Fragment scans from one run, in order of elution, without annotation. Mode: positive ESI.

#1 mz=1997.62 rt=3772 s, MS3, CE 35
mz = [1782.422, 1851.705, 1854.111, 1856.407, 1862.592, 1888.076, 1900.190, 1904.240, 1915.371, 1924.921, 1930.244, 1931.813, 1939.301, 1941.151, 1944.307, 1947.098, 1948.736, 1949.458, 1950.346, 1951.454, 1962.042, 1962.951, 1964.102, 1965.003, 1967.955, 1971.696, 1972.543, 1978.887, 1979.723, 1983.907, 1988.719, 1990.512, 1992.993, 1993.682, 1994.400, 1995.470];
intensity = [25, 76, 27, 39, 113, 59, 31, 105, 758, 1000, 49, 33, 37, 26, 125, 66, 35, 78, 28, 26, 58, 38, 94, 43, 43, 198, 24, 144, 37, 328, 24, 216, 235, 573, 33, 52];

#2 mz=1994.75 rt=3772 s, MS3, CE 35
mz = [1833.443, 1859.707, 1871.365, 1876.592, 1879.065, 1884.629, 1897.508, 1899.442, 1915.118, 1926.163, 1929.507, 1930.662, 1933.791, 1935.086, 1936.579, 1937.561, 1939.543, 1950.091, 1950.785, 1953.182, 1954.000, 1958.610, 1961.296, 1963.450, 1965.351, 1969.940, 1973.165, 1974.349, 1975.481, 1977.918, 1979.750, 1981.203, 1983.729, 1984.524, 1990.780, 1991.839];
intensity = [104, 54, 118, 116, 86, 57, 102, 168, 209, 198, 71, 179, 151, 78, 180, 128, 60, 268, 237, 230, 133, 655, 198, 54, 367, 83, 70, 59, 162, 80, 59, 156, 1000, 521, 291, 891];

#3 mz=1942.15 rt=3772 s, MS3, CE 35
mz = [1747.314, 1778.182, 1789.258, 1824.771, 1830.687, 1838.587, 1854.565, 1858.171, 1861.842, 1863.588, 1871.362, 1875.373, 1880.401, 1882.255, 1889.338, 1891.224, 1899.643, 1900.845, 1901.966, 1903.518, 1906.556, 1907.990, 1911.595, 1913.517, 1914.775, 1915.928, 1917.169, 1918.743, 1919.713, 1922.921, 1925.768, 1929.898, 1936.148, 1937.628, 1940.332];
intensity = [24, 33, 40, 26, 73, 59, 47, 27, 64, 21, 37, 31, 135, 31, 24, 80, 133, 455, 153, 70, 45, 24, 250, 373, 43, 409, 66, 46, 26, 20, 88, 87, 134, 1000, 494];

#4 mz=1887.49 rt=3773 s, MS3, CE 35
mz = [1149.142, 1431.389, 1604.077, 1722.148, 1769.004, 1773.122, 1788.068, 1798.341, 1826.811, 1840.803, 1843.218, 1844.685, 1847.357, 1852.645, 1859.359, 1862.399, 1866.197, 1867.158, 1869.646, 1875.355, 1876.093, 1876.995, 1883.037];
intensity = [22, 40, 51, 59, 158, 102, 26, 1000, 104, 134, 50, 173, 59, 30, 50, 107, 229, 21, 462, 72, 89, 68, 266];

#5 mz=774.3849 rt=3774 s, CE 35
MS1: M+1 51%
mz = [263.244, 337.232, 347.239, 365.150, 410.322, 494.321, 512.279, 756.303];
intensity = [25, 82, 39, 281, 189, 45, 1000, 21];

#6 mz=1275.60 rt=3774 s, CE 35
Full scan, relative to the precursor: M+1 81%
mz = [439.716, 584.382, 614.770, 616.405, 694.514, 697.027, 730.269, 762.621, 783.400, 803.350, 806.621, 822.336, 829.821, 859.461, 894.323, 905.861, 925.166, 946.320, 959.831, 962.575, 963.846, 1044.834, 1063.697, 1110.826, 1128.695, 1136.780, 1143.215, 1161.010, 1213.304, 1233.124, 1235.555, 1246.671];
intensity = [133, 247, 184, 140, 251, 220, 226, 127, 162, 50, 69, 156, 94, 81, 82, 189, 134, 118, 104, 57, 87, 221, 127, 131, 84, 170, 158, 202, 172, 1000, 170, 246];

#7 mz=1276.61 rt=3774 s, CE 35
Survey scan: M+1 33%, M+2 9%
mz = [406.184, 670.556, 688.311, 711.371, 721.539, 778.615, 797.845, 811.437, 824.895, 833.976, 880.841, 925.585, 939.386, 999.042, 1013.749, 1026.797, 1029.565, 1037.478, 1063.684, 1090.095, 1099.628, 1110.240, 1118.911, 1126.822, 1144.479, 1161.536, 1169.057, 1171.547, 1175.937, 1177.482, 1181.604, 1221.833, 1247.344, 1255.171, 1257.884, 1258.569];
intensity = [267, 202, 260, 171, 231, 282, 471, 353, 352, 558, 347, 318, 220, 174, 401, 321, 270, 701, 214, 869, 494, 410, 309, 442, 288, 382, 918, 478, 353, 601, 517, 493, 202, 218, 553, 1000];

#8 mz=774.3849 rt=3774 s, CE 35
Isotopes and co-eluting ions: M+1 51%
mz = [337.245, 347.194, 365.162, 366.217, 410.249, 411.326, 494.213, 512.237, 513.343];
intensity = [68, 43, 252, 52, 234, 58, 31, 1000, 311];

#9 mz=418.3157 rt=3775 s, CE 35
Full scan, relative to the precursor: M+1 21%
mz = [287.139, 382.309, 400.277];
intensity = [64, 55, 1000];

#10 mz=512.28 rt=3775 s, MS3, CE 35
mz = [337.215, 347.241, 365.181, 494.292];
intensity = [138, 66, 1000, 96];

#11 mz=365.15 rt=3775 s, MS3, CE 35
mz = [190.187, 337.249];
intensity = [100, 1000];

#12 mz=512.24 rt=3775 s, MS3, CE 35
mz = [190.165, 337.128, 347.209, 365.208, 494.257];
intensity = [25, 128, 70, 1000, 118];

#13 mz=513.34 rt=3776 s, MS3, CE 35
mz = [337.155, 338.231, 347.185, 348.185, 365.105, 366.218, 495.293];
intensity = [55, 124, 46, 62, 438, 1000, 192];

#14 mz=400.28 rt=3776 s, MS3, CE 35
mz = [364.443, 382.368];
intensity = [72, 1000];

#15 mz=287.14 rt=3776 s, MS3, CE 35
mz = [259.133];
intensity = [1000];

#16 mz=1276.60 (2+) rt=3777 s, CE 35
mz = [615.414, 1168.903, 1681.352, 1708.967, 1848.620, 1860.460, 1890.539, 1901.621, 1912.095, 1912.753, 1915.229, 1929.427, 1932.474, 1933.277, 1934.217, 1938.849, 1943.603, 1945.030, 1945.969, 1946.750, 1954.039, 1957.433, 1958.174, 1963.038, 1965.333, 1967.124, 1971.098, 1972.865, 1978.731, 1980.281, 1981.131, 1988.747, 1990.661, 1992.308, 1995.184, 1999.887];
intensity = [46, 50, 55, 71, 113, 49, 48, 60, 127, 231, 109, 85, 1000, 92, 61, 245, 342, 141, 496, 317, 61, 190, 122, 77, 151, 945, 47, 48, 223, 395, 106, 120, 109, 49, 456, 60];

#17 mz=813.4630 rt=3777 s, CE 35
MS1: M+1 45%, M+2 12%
mz = [243.277, 299.223, 321.082, 351.376, 365.247, 415.087, 421.366, 441.770, 457.342, 475.169, 518.105, 549.356, 553.316, 579.532, 580.559, 582.610, 596.436, 597.290, 615.141, 616.630, 627.054, 648.236, 665.456, 666.580, 667.531, 700.329, 725.538, 729.768, 742.149, 742.819, 749.494, 751.670, 757.711, 766.798, 769.161, 795.618];
intensity = [57, 64, 189, 218, 51, 37, 249, 66, 679, 270, 37, 151, 144, 212, 73, 78, 34, 381, 1000, 40, 116, 65, 74, 532, 118, 59, 43, 188, 53, 60, 46, 49, 49, 121, 66, 288];

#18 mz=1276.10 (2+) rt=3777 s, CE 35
mz = [1064.311, 1258.126, 1798.831, 1833.681, 1845.327, 1866.035, 1898.756, 1904.110, 1908.007, 1910.999, 1911.987, 1924.017, 1940.120, 1949.028, 1950.483, 1954.272, 1955.981, 1957.857, 1960.583, 1962.523, 1963.697, 1969.732, 1975.532, 1976.805, 1981.412, 1984.745, 1986.052, 1988.651, 1989.445, 1990.200, 1993.641, 1995.337, 1996.404, 1997.315, 1998.899, 1999.898];
intensity = [32, 57, 192, 35, 39, 70, 865, 53, 32, 230, 62, 252, 84, 82, 106, 158, 168, 52, 93, 580, 229, 138, 388, 34, 41, 36, 59, 36, 49, 59, 891, 603, 51, 257, 89, 1000];

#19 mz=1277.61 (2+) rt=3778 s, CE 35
mz = [931.788, 1142.902, 1374.889, 1566.156, 1672.045, 1829.656, 1833.497, 1844.519, 1855.926, 1878.775, 1879.998, 1898.487, 1913.878, 1917.244, 1924.638, 1931.454, 1933.494, 1938.369, 1941.653, 1943.519, 1950.653, 1954.219, 1955.007, 1956.758, 1967.022, 1967.640, 1970.779, 1977.786, 1982.201, 1984.446, 1987.289, 1988.232, 1990.016, 1994.263, 1996.840, 1999.543];
intensity = [43, 43, 57, 47, 106, 129, 43, 182, 77, 42, 223, 143, 170, 71, 159, 87, 65, 76, 60, 116, 92, 182, 60, 79, 124, 168, 227, 114, 94, 391, 1000, 42, 279, 164, 403, 219];

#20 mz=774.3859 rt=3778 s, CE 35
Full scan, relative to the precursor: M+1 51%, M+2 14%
mz = [263.147, 337.221, 338.230, 347.178, 365.117, 366.198, 410.226, 411.333, 494.298, 512.217, 513.286, 756.391];
intensity = [28, 74, 24, 50, 250, 105, 227, 51, 34, 1000, 456, 25];

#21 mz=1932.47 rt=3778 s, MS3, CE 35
mz = [1738.753, 1762.009, 1792.989, 1822.300, 1831.783, 1848.626, 1857.162, 1859.814, 1861.219, 1863.541, 1865.869, 1882.814, 1885.116, 1890.022, 1892.280, 1893.503, 1895.574, 1897.242, 1899.739, 1900.416, 1904.324, 1906.217, 1907.062, 1907.701, 1914.461, 1915.419, 1916.296, 1917.905, 1918.983, 1920.182, 1921.036, 1923.896, 1924.923, 1926.085, 1927.970, 1930.712];
intensity = [62, 56, 74, 161, 88, 78, 171, 72, 127, 83, 583, 77, 130, 79, 274, 82, 116, 555, 91, 109, 77, 65, 57, 551, 518, 291, 240, 517, 79, 1000, 154, 86, 55, 45, 255, 53];

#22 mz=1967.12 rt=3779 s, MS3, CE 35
mz = [1781.068, 1824.120, 1831.097, 1835.207, 1852.509, 1856.895, 1863.095, 1866.652, 1872.728, 1878.234, 1894.365, 1902.294, 1903.775, 1907.737, 1909.182, 1912.981, 1919.832, 1920.630, 1922.430, 1923.692, 1924.889, 1930.097, 1931.577, 1932.464, 1938.049, 1939.901, 1941.181, 1945.585, 1947.081, 1950.651, 1951.332, 1953.219, 1955.757, 1960.460, 1962.920, 1964.770];
intensity = [61, 64, 85, 81, 244, 252, 53, 147, 282, 84, 455, 78, 134, 193, 63, 103, 272, 236, 143, 1000, 49, 56, 98, 131, 331, 55, 542, 167, 95, 74, 281, 161, 115, 49, 885, 170];

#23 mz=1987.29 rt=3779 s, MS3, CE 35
mz = [1843.508, 1867.666, 1895.719, 1900.884, 1902.031, 1920.375, 1921.537, 1925.849, 1927.615, 1931.599, 1937.935, 1941.604, 1944.484, 1946.390, 1949.020, 1953.913, 1955.919, 1958.358, 1962.827, 1963.649, 1968.033, 1971.464, 1973.912, 1975.160, 1976.175, 1977.655, 1979.352];
intensity = [111, 109, 67, 26, 27, 48, 82, 62, 39, 1000, 148, 68, 22, 180, 443, 208, 42, 240, 26, 79, 56, 213, 205, 24, 194, 47, 337];

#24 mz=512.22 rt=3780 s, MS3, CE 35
mz = [190.223, 337.131, 347.255, 365.178, 494.316];
intensity = [21, 153, 101, 1000, 66];

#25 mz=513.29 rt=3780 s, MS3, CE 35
mz = [337.254, 338.053, 347.177, 348.348, 365.129, 366.192, 495.321];
intensity = [87, 169, 96, 43, 497, 1000, 309];

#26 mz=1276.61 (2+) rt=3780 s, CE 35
mz = [1835.015, 1874.783, 1907.126, 1913.785, 1916.407, 1918.771, 1922.655, 1929.698, 1932.570, 1940.704, 1945.179, 1946.489, 1949.292, 1951.607, 1958.892, 1961.994, 1962.679, 1963.649, 1964.262, 1965.064, 1969.036, 1972.530, 1974.566, 1981.067, 1982.897, 1984.129, 1985.390, 1986.820, 1988.607, 1990.027, 1991.030, 1995.393, 1996.593, 1997.458, 1998.410, 1999.493];
intensity = [39, 188, 57, 816, 80, 120, 51, 78, 45, 71, 334, 139, 71, 53, 97, 192, 42, 52, 39, 46, 44, 40, 51, 1000, 171, 37, 113, 79, 128, 134, 80, 44, 110, 138, 70, 61];

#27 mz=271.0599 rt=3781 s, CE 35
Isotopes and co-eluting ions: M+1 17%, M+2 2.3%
mz = [120.947, 133.014, 144.998, 148.946, 152.989, 154.038, 158.987, 165.007, 183.054, 187.029, 197.023, 200.966, 215.048, 216.054, 225.018, 227.141, 229.213, 243.114, 244.154, 253.120, 254.166];
intensity = [20, 39, 115, 293, 917, 51, 197, 21, 22, 104, 26, 75, 1000, 96, 164, 62, 50, 991, 68, 662, 51];

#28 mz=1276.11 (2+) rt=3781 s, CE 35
mz = [1702.742, 1862.123, 1865.735, 1880.662, 1883.464, 1892.995, 1902.340, 1907.497, 1911.830, 1917.787, 1923.939, 1927.858, 1928.458, 1930.822, 1933.529, 1946.504, 1947.139, 1948.978, 1959.087, 1959.713, 1964.559, 1968.929, 1973.100, 1974.767, 1977.549, 1978.562, 1979.234, 1980.900, 1982.483, 1984.153, 1986.406, 1989.677, 1990.746, 1994.330, 1997.077, 1999.769];
intensity = [105, 140, 198, 579, 106, 131, 176, 114, 142, 173, 102, 650, 225, 128, 455, 167, 123, 627, 131, 299, 240, 108, 481, 596, 569, 99, 173, 136, 141, 167, 113, 353, 1000, 554, 261, 224];

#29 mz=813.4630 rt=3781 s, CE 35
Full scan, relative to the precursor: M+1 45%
mz = [313.201, 331.200, 381.298, 403.418, 421.391, 439.355, 441.243, 457.290, 474.897, 579.440, 596.851, 597.460, 608.385, 615.302, 632.703, 633.378, 651.194, 795.538];
intensity = [29, 33, 56, 59, 231, 562, 24, 917, 53, 107, 40, 146, 26, 1000, 75, 134, 24, 27];

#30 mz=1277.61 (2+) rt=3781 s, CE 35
mz = [1823.351, 1834.725, 1836.836, 1857.296, 1860.895, 1869.301, 1876.428, 1898.142, 1901.659, 1903.909, 1905.779, 1922.480, 1926.391, 1927.669, 1928.853, 1930.850, 1940.215, 1943.381, 1945.903, 1948.830, 1950.362, 1954.214, 1955.884, 1957.600, 1968.775, 1979.526, 1983.257, 1984.106, 1985.628, 1989.793, 1990.575, 1993.296, 1995.576, 1996.255, 1997.550, 1999.679];
intensity = [256, 45, 62, 116, 47, 64, 55, 78, 94, 62, 133, 360, 105, 123, 96, 128, 64, 556, 173, 67, 87, 58, 429, 50, 331, 155, 749, 151, 866, 115, 162, 182, 424, 482, 337, 1000];

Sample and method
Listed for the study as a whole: food metagenome, blank sample
MS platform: LTQ-FT (Thermo Fisher Scientific)
Run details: organism: food metagenome; food: Natto
Dataset: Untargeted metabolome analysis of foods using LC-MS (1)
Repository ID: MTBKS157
